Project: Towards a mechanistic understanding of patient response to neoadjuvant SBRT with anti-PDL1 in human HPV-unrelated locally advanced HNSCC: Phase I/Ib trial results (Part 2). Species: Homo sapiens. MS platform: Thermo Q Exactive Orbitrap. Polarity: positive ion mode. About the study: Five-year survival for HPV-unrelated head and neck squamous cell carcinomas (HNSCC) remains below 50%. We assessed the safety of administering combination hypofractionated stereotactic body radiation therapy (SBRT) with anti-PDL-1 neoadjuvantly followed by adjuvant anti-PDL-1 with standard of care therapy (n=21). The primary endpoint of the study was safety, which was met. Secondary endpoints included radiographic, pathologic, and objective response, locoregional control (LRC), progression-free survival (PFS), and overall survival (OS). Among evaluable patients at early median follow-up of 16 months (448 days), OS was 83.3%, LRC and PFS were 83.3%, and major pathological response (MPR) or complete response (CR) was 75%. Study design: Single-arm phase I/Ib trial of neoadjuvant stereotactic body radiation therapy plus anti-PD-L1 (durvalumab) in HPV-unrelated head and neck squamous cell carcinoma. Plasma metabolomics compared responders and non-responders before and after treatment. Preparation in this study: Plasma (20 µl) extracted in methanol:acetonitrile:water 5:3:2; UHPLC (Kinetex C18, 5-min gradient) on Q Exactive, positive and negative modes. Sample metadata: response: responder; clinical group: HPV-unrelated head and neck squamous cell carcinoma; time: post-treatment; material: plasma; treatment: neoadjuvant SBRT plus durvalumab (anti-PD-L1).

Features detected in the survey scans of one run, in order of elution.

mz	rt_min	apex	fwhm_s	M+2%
531.219	2.04	5.5e4	1	-
432.310	2.04	8.6e4	1	-
480.344	2.04	8.2e4	3	-
271.241	2.04	4.1e4	2	-
414.299	2.04	4.0e4	2	-
467.347	2.04	3.5e4	2	-
500.321	2.04	3.1e4	2	-
378.240	2.04	2.7e4	2	-
472.303	2.04	1.8e4	3	-
144.936	2.04	1.7e4	4	-
815.692	2.04	1.1e4	2	-
281.164	2.04	7.5e3	3	-
400.341	2.05	7.2e4	2	-
213.146	2.05	1.2e4	5	-
283.237	2.05	1.6e4	2	-
426.357	2.06	1.4e5	2	-
332.331	2.06	6.2e4	2	-
450.320	2.07	1.5e5	3	-
597.364	2.07	4.8e4	2	-
251.127	2.07	4.4e4	2	-
763.594	2.07	7.8e3	4	-
548.370	2.08	4.1e4	3	-
804.550	2.08	2.0e4	7	-
595.347	2.08	1.7e4	1	-
833.585	2.08	1.2e4	6	-
844.489	2.08	1.1e4	7	-
725.556	2.09	4.7e4	7	-
225.196	2.09	3.6e4	2	-
194.154	2.09	1.3e4	2	-
616.176	2.09	1.1e4	7	-
823.494	2.09	9.5e3	4	-
112.021	2.09	7.0e3	3	-
158.154	2.09	1.8e5	2	-
846.505	2.09	1.0e4	8	-
111.522	2.09	6.0e3	3	-
393.285	2.10	1.4e5	2	-
209.153	2.10	6.3e4	2	-
371.326	2.10	3.5e4	2	-
326.377	2.10	1.5e4	2	-
432.237	2.10	4.1e5	2	-
